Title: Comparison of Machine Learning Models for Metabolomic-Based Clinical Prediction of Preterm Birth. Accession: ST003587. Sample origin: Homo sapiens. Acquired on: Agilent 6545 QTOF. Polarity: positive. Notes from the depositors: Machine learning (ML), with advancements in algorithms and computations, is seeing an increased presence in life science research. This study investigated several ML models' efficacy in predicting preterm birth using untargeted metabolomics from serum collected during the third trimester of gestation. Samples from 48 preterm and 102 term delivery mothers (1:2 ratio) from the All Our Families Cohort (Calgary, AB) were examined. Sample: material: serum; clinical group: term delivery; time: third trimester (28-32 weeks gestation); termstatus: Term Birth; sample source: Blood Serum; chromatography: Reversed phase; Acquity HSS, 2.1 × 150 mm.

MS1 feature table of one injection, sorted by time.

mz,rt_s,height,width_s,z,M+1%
410.226,216,1.1e3,6,1,26
56.049,216,1.0e3,3,-,-
267.081,216,8.0e2,5,-,-
165.138,216,1.6e3,3,-,-
298.125,216,1.5e3,4,-,-
200.127,216,1.5e3,3,-,-
617.313,216,1.1e3,6,1,32
109.041,216,1.1e3,4,-,-
345.150,216,3.7e3,6,1,14
263.079,216,1.6e3,4,-,-
158.117,217,5.7e3,3,-,-
182.079,217,4.8e3,4,-,-
168.099,217,2.0e3,5,-,-
180.099,217,1.9e3,6,-,-
159.065,217,1.5e3,3,-,-
335.162,217,8.6e2,11,-,-
132.102,217,1.1e3,5,-,-
154.084,217,1.1e3,4,-,-
112.112,217,9.4e2,3,-,-
303.140,217,4.6e3,4,1,16
239.088,217,2.8e3,6,1,15
208.094,217,1.8e3,4,-,-
194.079,217,1.3e3,4,-,-
146.117,217,8.0e2,5,-,-
259.078,218,5.6e3,3,1,10
199.094,218,5.4e3,5,1,9
275.135,218,1.6e3,9,-,-
142.976,218,9.5e2,76,-,-
316.211,218,8.3e2,3,-,-
189.123,218,2.9e3,3,-,-
244.154,218,1.3e3,3,-,-
171.099,220,1.8e3,4,-,-
76.523,220,1.5e3,4,-,-
311.127,220,9.8e2,2,-,-
208.133,220,8.5e2,4,-,-
102.091,220,4.5e3,4,-,-
117.549,220,2.7e3,3,-,-
96.080,220,1.6e3,4,-,-
153.578,220,1.3e3,3,-,-
125.535,220,1.1e3,3,-,-
97.537,220,1.0e3,4,-,-
124.006,220,9.7e2,4,-,-
163.034,220,7.6e2,3,-,-
133.064,221,1.7e3,2,-,-
413.214,221,1.6e3,7,1,25
155.154,221,1.0e3,5,-,-
234.109,221,1.9e3,4,-,-
230.149,222,8.1e2,4,-,-
255.170,222,4.3e3,3,1,13
158.096,222,2.4e3,5,1,13
184.097,222,1.9e3,3,-,-
344.157,222,1.2e3,3,-,-
161.065,223,2.0e3,3,-,-
287.159,223,1.7e3,5,2,36
181.060,223,8.6e2,4,-,-
300.201,223,2.8e3,3,1,15
283.174,223,2.1e3,3,-,-
238.104,223,1.9e3,4,-,-
213.110,223,5.8e3,5,1,11
321.140,223,8.5e2,6,-,-
367.126,223,7.7e2,3,-,-
209.137,224,2.8e3,3,-,-
102.032,224,1.0e3,3,-,-
225.043,224,3.0e3,3,-,-
131.049,224,1.3e3,3,-,-
543.277,224,9.8e2,12,-,-
95.085,224,5.6e3,4,1,9
335.157,224,2.2e3,3,-,-
163.073,224,1.9e3,4,-,-
122.045,224,1.8e3,3,-,-
110.536,224,7.8e2,4,-,-
240.120,225,3.7e3,4,-,-
249.070,225,2.9e3,4,-,-
187.096,225,2.2e3,6,-,-
151.076,225,2.1e3,3,-,-
515.282,225,1.8e3,3,1,23
81.017,225,1.6e3,4,-,-
243.054,225,1.4e3,7,-,-
379.188,225,1.1e3,9,-,-
365.175,225,1.0e3,7,-,-
271.052,225,9.1e2,3,-,-
169.086,225,4.1e3,3,1,10
653.361,225,3.0e3,3,1,32
200.089,225,2.0e3,3,-,-
205.106,225,1.6e3,3,-,-
142.544,225,8.5e2,6,-,-
105.070,225,7.7e2,8,-,-
273.130,225,2.2e3,3,1,15
133.538,225,2.0e3,7,-,-
225.073,226,4.7e3,13,-,-
159.112,226,2.1e3,3,-,-
264.122,226,1.0e3,3,-,-
206.117,226,7.7e2,5,-,-
330.177,227,2.9e3,3,1,16
129.102,227,1.9e3,4,-,-
239.138,227,1.8e3,3,-,-
154.086,227,7.7e2,3,-,-
359.166,227,2.7e3,4,1,15
190.050,227,9.9e2,5,-,-
195.099,227,6.0e3,4,1,13
